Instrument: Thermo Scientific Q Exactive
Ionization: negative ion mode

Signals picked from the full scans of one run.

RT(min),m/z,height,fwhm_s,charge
11.65,261.028,2.3e5,6,-
11.65,221.066,2.3e5,5,-
11.65,357.109,1.8e5,12,-
11.65,279.094,1.8e5,6,-
11.65,501.046,1.4e5,6,-
11.66,80.965,1.3e5,6,-
11.66,206.010,5.7e5,21,1
11.66,81.953,3.0e5,7,-
11.66,341.113,2.5e5,5,-
11.66,749.080,2.3e5,6,1
11.66,874.094,1.6e5,4,1
11.66,118.078,1.4e5,13,-
11.67,125.004,5.7e5,6,-
11.67,118.076,4.5e5,14,-
11.67,173.093,2.5e5,5,-
11.67,150.023,1.5e5,6,-
11.68,73.029,4.4e5,5,-
11.68,117.069,3.6e5,14,-
11.68,83.025,6.3e5,46,-
11.69,423.175,2.4e5,9,-
11.69,212.059,1.4e5,12,-
11.70,309.087,1.5e5,7,-
11.71,167.013,2.0e5,14,-
11.72,521.033,2.4e5,9,-
11.73,116.035,1.4e5,13,-
11.73,273.000,1.4e5,32,-
11.73,134.894,3.4e5,15,-
11.73,309.109,1.7e5,6,-
11.73,418.000,1.6e5,4,-
11.74,124.053,3.6e5,1,-
11.74,124.049,2.0e5,3,-
11.74,136.051,4.7e5,3,-
11.75,378.140,1.7e5,48,-
11.75,378.149,3.7e5,48,-
11.75,90.019,3.6e5,3,-
11.76,208.985,6.2e5,5,-
11.77,301.152,1.8e5,14,-
11.78,181.966,2.7e5,7,-
11.79,303.159,1.6e5,11,-
11.79,146.966,1.1e6,7,-
11.80,116.112,6.9e5,4,-
11.80,91.031,2.9e5,5,-
11.82,116.111,5.7e5,5,-
11.82,292.061,2.9e5,8,-
11.82,135.971,3.0e5,28,-
11.82,247.947,1.5e5,6,-
11.83,91.031,3.4e5,2,-
11.83,135.045,1.8e5,88,-
11.83,122.976,5.6e5,24,-
11.83,173.056,3.0e5,8,-
11.83,227.067,2.7e5,19,-
11.83,72.993,2.6e5,14,-
11.84,119.947,2.0e5,14,-
11.84,247.944,1.3e5,7,-
11.84,244.972,1.2e5,6,-
11.84,248.196,1.6e5,10,-
11.85,91.031,4.2e5,2,-
11.86,100.030,3.3e5,6,-
11.86,518.101,1.6e5,6,1
11.86,223.056,6.1e5,5,-
11.86,220.946,4.9e5,4,-
11.86,92.928,3.5e5,2,-
11.86,200.020,2.7e5,16,-
11.86,94.925,2.2e5,2,-
11.86,92.006,1.6e5,5,-
11.87,167.021,3.3e5,10,-
11.87,87.027,1.6e5,6,-
11.88,221.160,3.7e5,3,-
11.88,182.971,1.6e5,19,-
11.89,185.159,3.7e5,4,-
11.89,91.031,5.0e5,2,-
11.90,306.040,5.3e5,6,-
11.90,134.047,3.4e5,7,-
11.90,72.993,3.1e5,4,-
11.91,91.031,6.0e5,2,-
11.91,74.999,3.7e5,7,-
11.92,366.150,2.8e5,26,-
11.93,148.051,3.5e5,8,-
11.94,221.155,4.1e5,5,-
11.94,248.194,1.4e5,4,-
11.94,74.043,1.3e5,3,-
11.95,87.027,2.4e5,5,-
11.95,74.003,1.7e5,8,-
11.96,122.045,4.5e5,10,-
11.96,119.035,3.0e5,30,-
11.96,116.112,2.1e5,5,-
11.96,76.039,1.7e5,9,-
11.96,74.999,4.9e5,5,-
11.97,91.031,7.0e5,4,-
11.97,73.020,3.7e5,9,-
11.97,134.047,3.1e5,3,-
11.97,124.991,1.6e5,25,-
11.98,116.972,2.9e5,28,-
11.99,215.033,9.2e5,36,1
11.99,191.019,2.0e5,50,-
11.99,184.997,7.4e5,3,-
11.99,72.993,3.3e5,5,-
12.00,148.051,4.8e5,4,-
12.00,87.027,2.7e5,3,-
12.00,128.071,3.1e5,28,-
12.00,71.013,2.2e5,17,-
12.02,73.020,4.0e5,3,-
12.02,138.019,3.4e5,6,-
12.02,259.076,1.4e5,30,-
12.04,134.047,3.3e5,5,-
12.04,119.035,2.6e5,3,1
12.04,120.057,1.7e5,33,-
12.05,148.051,4.9e5,3,-
12.05,307.040,2.7e5,24,-
12.05,76.039,2.3e5,2,-
12.05,171.066,1.6e5,24,-
12.06,92.006,3.5e5,8,-
12.06,217.030,3.4e5,31,1
12.07,87.027,3.4e5,7,-
12.07,219.046,2.0e5,32,-
12.07,72.993,2.8e5,11,-
12.08,350.109,7.2e5,16,-
12.08,220.948,5.7e5,28,-
12.08,138.019,3.4e5,5,-
12.08,225.054,2.7e5,29,-
12.08,327.046,2.3e5,9,-
12.08,222.943,1.9e5,28,-
12.08,133.014,1.6e5,40,-
12.08,116.035,1.4e5,46,-
12.09,220.950,3.9e5,4,-
12.09,143.107,3.5e5,19,-
12.09,351.112,1.3e5,15,-
12.10,222.058,1.5e5,30,-
12.11,231.081,4.5e5,32,-
12.11,128.035,7.0e5,12,-
12.11,74.999,5.7e5,8,-
12.11,131.044,5.4e5,2,-
12.11,134.047,3.4e5,1,-
12.11,87.009,2.4e5,73,-
12.12,245.165,1.6e5,8,-
12.12,241.012,9.1e5,7,-
12.12,73.020,4.3e5,5,-
12.13,184.995,9.5e5,12,-
12.13,92.006,3.9e5,6,-
12.13,187.097,2.1e5,7,-
12.14,247.101,5.5e5,33,-
12.14,134.047,3.6e5,4,-
12.14,161.045,2.0e5,33,-
12.14,247.950,1.6e5,10,-
12.14,153.059,1.4e5,6,-
12.14,185.157,9.6e5,10,-
12.14,304.061,1.5e5,11,-
12.15,148.051,5.4e5,6,-
12.15,117.019,2.6e5,21,-
12.15,246.100,8.5e5,30,-
12.15,221.158,5.4e5,18,-
12.15,242.052,3.5e5,42,-
12.16,122.045,6.0e5,13,-
12.16,267.079,3.1e5,37,-
12.16,89.024,9.9e5,9,-
12.16,370.156,9.3e5,28,-
12.16,131.044,6.5e5,6,-
12.16,74.999,6.1e5,3,-
12.16,138.019,3.0e5,3,-
12.16,102.046,1.6e5,28,-
12.17,104.034,4.8e5,33,-
12.17,87.027,3.9e5,17,-
12.17,119.035,2.9e5,7,-
12.17,431.180,1.7e5,23,-
12.17,243.090,1.3e5,25,-
12.17,239.077,6.0e5,32,1
12.17,373.164,1.6e5,24,-
12.17,123.005,1.3e5,12,-
12.18,73.020,4.9e5,8,-
12.18,221.161,3.6e5,9,-
12.18,117.033,1.6e5,27,-
12.18,153.059,1.5e5,5,-
12.18,248.200,1.4e5,12,-
12.19,220.945,3.5e5,6,-
12.19,143.107,3.4e5,8,-
12.19,87.045,3.1e5,70,-
12.19,307.093,1.5e5,7,-
12.19,91.031,9.5e5,21,-
12.19,223.056,5.8e5,2,-
12.19,76.039,2.6e5,9,-
12.19,223.020,1.3e5,23,-
12.20,185.155,9.3e5,10,-
12.20,77.015,1.4e5,21,-
12.21,165.019,5.2e5,13,1
12.21,314.119,1.4e5,37,-
12.21,117.038,7.9e5,32,-
12.21,74.999,6.1e5,2,-
12.21,327.100,5.1e5,36,-
12.21,135.030,3.6e5,28,-
12.21,72.993,2.7e5,2,-
12.21,113.024,2.5e5,25,-
12.21,244.978,2.5e5,7,-
12.21,143.035,1.4e5,32,-
12.21,169.070,1.4e5,30,-
12.21,327.088,1.3e5,37,-
12.22,134.047,3.9e5,2,-
12.22,143.023,3.2e5,40,-
12.22,365.139,2.0e5,23,-
12.22,223.154,1.6e5,6,-
12.22,167.135,1.3e5,23,-
12.22,92.063,3.2e5,4,-
12.22,103.022,2.0e5,31,-
12.22,156.027,1.8e5,38,-
12.23,119.035,2.9e5,4,-
12.23,244.971,2.4e5,11,-
12.23,135.048,2.1e5,30,-
12.23,393.142,1.7e5,34,-
12.24,100.030,7.9e5,22,-
12.24,105.989,6.7e5,3,-
12.24,148.051,5.4e5,5,-
12.24,250.076,4.2e5,42,-
12.24,101.024,3.9e5,127,-
12.24,131.035,2.3e5,29,-
12.24,565.228,2.2e5,28,-
12.24,247.943,1.4e5,10,-
12.25,74.999,6.2e5,9,-
12.25,166.062,9.3e5,34,-
12.25,131.044,6.0e5,12,-
12.25,77.015,1.5e5,8,-
12.26,89.024,9.9e5,2,-
12.26,100.030,7.5e5,11,-
12.26,122.045,5.8e5,12,-
12.26,83.025,4.0e5,3,-
12.26,134.047,3.7e5,6,-
12.26,153.059,1.5e5,9,-
12.26,159.030,5.8e5,12,1
12.26,138.019,3.5e5,10,-
12.26,165.040,2.7e5,25,-
12.27,223.056,5.2e5,7,-
12.28,87.009,2.2e5,7,-
12.28,222.941,1.3e5,2,-
12.28,73.020,5.0e5,4,-
12.28,76.039,2.6e5,2,-
12.28,243.081,1.3e5,27,-
12.28,105.004,1.2e5,7,-
12.29,183.069,6.7e5,33,-
12.29,92.007,3.3e5,7,-
12.30,119.035,2.5e5,4,-
12.30,94.039,1.8e5,31,-
12.30,148.051,4.9e5,7,-
12.31,290.088,1.5e5,9,-
12.32,184.995,8.5e5,2,-
12.32,92.006,3.2e5,2,-
12.32,74.003,1.8e5,2,-
12.32,212.068,1.9e5,37,-
12.32,118.000,1.3e5,2,-
12.32,123.004,1.3e5,3,-
12.33,76.039,2.5e5,12,-
12.33,119.035,2.5e5,10,-
12.34,73.020,3.7e5,7,-
12.34,134.047,3.4e5,3,-
12.34,114.056,2.7e5,23,-
12.34,152.046,1.3e5,20,-
12.35,83.025,4.7e5,6,-
12.35,117.075,2.9e5,78,-
12.35,92.063,2.9e5,2,-
12.35,118.083,1.3e5,12,-
12.36,228.081,3.7e5,19,-
12.36,183.060,2.0e5,29,-
12.36,414.164,1.5e5,10,-
12.36,77.015,1.4e5,10,-
12.37,227.086,3.4e5,49,-
12.38,185.155,5.2e5,1,-
12.38,173.082,1.5e5,9,-
12.39,134.047,3.6e5,1,-
12.40,185.155,4.3e5,8,-
12.40,148.051,3.4e5,5,-
12.41,131.090,3.6e5,108,-
12.41,114.056,3.0e5,4,-
12.42,135.045,1.9e5,120,-
12.43,146.966,9.9e5,10,-
12.45,92.928,6.9e5,2,-
12.45,94.925,5.1e5,2,-
12.45,265.083,4.8e5,7,1
12.45,160.842,2.0e5,2,-
12.45,162.839,2.0e5,2,-
12.45,197.808,2.0e5,1,-
12.45,223.158,1.9e5,1,-
12.45,195.811,1.5e5,1,-
12.45,220.945,4.0e5,2,-
12.45,184.993,3.0e5,2,-
12.45,222.941,1.3e5,2,-
12.45,219.037,1.3e5,2,-
12.46,221.156,4.0e5,1,-
12.46,112.040,1.9e5,9,-
12.46,221.162,1.7e5,5,-
12.46,125.018,5.8e5,19,1
12.46,143.107,3.2e5,95,-
12.46,209.949,2.1e5,11,1
12.46,223.155,1.3e5,4,-
12.47,200.020,9.4e5,6,-
12.47,98.007,2.7e5,19,-
12.47,220.951,2.1e5,2,-
12.47,116.972,3.2e5,30,-
12.47,156.030,1.9e5,7,-
12.47,207.051,1.9e5,8,-
12.48,115.076,2.9e5,53,-
12.54,143.991,1.3e5,18,-
12.56,253.086,1.4e5,8,-
12.57,119.947,3.4e5,21,-
12.62,362.103,1.6e5,7,-
12.62,261.067,1.5e5,19,-
12.65,102.056,6.6e5,30,-
12.65,224.023,3.8e5,9,1
12.65,76.970,1.5e5,58,-
12.65,156.001,1.4e5,150,-
12.70,259.130,3.9e5,16,1
12.70,136.051,2.5e5,2,-
12.70,241.012,1.7e5,9,-
12.72,152.986,1.3e5,8,-
12.74,327.046,2.2e5,9,-
12.75,304.061,2.8e5,15,-
12.76,330.021,3.9e5,9,1
12.76,303.002,1.7e5,9,-
12.76,491.093,1.6e5,6,1
12.76,356.171,1.4e5,52,-
12.76,513.075,1.3e5,6,1
12.77,144.957,1.3e5,3,-
12.78,254.015,1.5e5,56,-
12.79,145.069,1.8e5,3,-
12.80,320.073,1.6e5,9,-
12.82,253.086,3.3e5,8,1
12.82,147.018,1.8e5,11,-
12.83,229.992,4.9e5,11,-
12.84,265.083,5.8e5,8,1
12.85,146.017,9.9e5,11,-
12.85,166.996,2.5e5,10,-
12.86,159.030,6.7e5,11,1
12.86,251.974,1.5e5,10,-
12.87,290.088,2.0e5,8,-
12.88,145.069,2.3e5,6,-
12.89,269.002,4.5e5,8,1
12.89,166.014,2.1e5,9,-
12.95,309.040,3.7e5,8,-
12.95,376.066,1.5e5,8,1
12.95,99.006,2.5e5,66,-
12.96,235.953,5.7e5,34,-
13.00,134.894,9.4e5,56,-
13.00,136.891,3.0e5,53,-
13.00,208.934,2.0e5,12,-
13.00,362.103,1.6e5,7,-
13.00,250.981,1.5e5,16,-
13.00,92.928,1.3e5,3,-
13.01,161.045,4.0e5,8,1
13.01,212.067,1.9e5,8,-
13.07,278.000,5.9e5,54,-
13.07,224.023,4.3e5,8,-
13.07,124.007,2.7e5,21,-
13.07,190.015,2.1e5,19,-
13.07,192.990,1.9e5,19,-
13.07,172.958,1.4e5,60,-
13.10,253.086,5.0e5,8,1
13.10,114.964,2.0e5,8,-
13.10,140.963,1.3e5,21,-
13.10,239.014,1.3e5,18,-
13.14,152.986,1.6e5,9,-
13.17,144.959,3.9e5,10,-
13.17,145.070,3.3e5,14,-
13.17,166.996,2.7e5,9,-
13.17,313.018,1.3e5,7,-
13.19,229.991,5.7e5,10,-
13.19,269.002,3.3e5,8,-
13.19,78.035,1.3e5,8,-
13.22,277.050,2.4e5,9,-
13.22,159.066,1.5e5,14,-
13.22,324.050,1.3e5,10,-
13.25,249.052,2.7e5,8,-
13.25,153.981,2.3e5,10,-
13.27,118.009,4.4e5,17,-
13.27,122.976,1.6e5,31,-
13.31,244.113,8.4e5,111,-
13.31,119.976,5.1e5,25,-
13.31,304.134,3.0e5,10,-
13.31,292.016,2.9e5,12,-
13.31,320.047,2.7e5,36,-
13.31,398.123,2.2e5,16,1
13.31,280.028,2.2e5,15,-
13.31,236.953,1.4e5,50,-
13.31,234.062,1.3e5,6,-
13.33,203.028,1.1e6,12,1
13.33,72.009,9.2e5,18,-
13.33,259.091,8.8e5,12,1
13.33,200.054,7.7e5,16,1
13.33,302.045,3.6e5,16,1
13.33,202.026,2.2e5,68,-
13.33,374.094,1.9e5,12,-
13.33,176.009,1.9e5,15,-
13.33,334.063,1.8e5,13,-
13.33,115.044,1.5e5,12,-
13.33,119.048,1.4e5,17,-
13.35,83.025,7.5e5,89,-
13.35,123.902,5.3e5,34,-
13.35,100.040,2.4e5,38,-
13.37,224.803,2.1e5,10,-
13.37,308.098,1.6e5,17,1
13.39,115.040,6.9e5,278,-
13.39,132.868,5.9e5,10,-
13.39,273.052,4.0e5,8,-
13.39,145.050,3.9e5,11,-
13.39,134.865,3.6e5,10,-
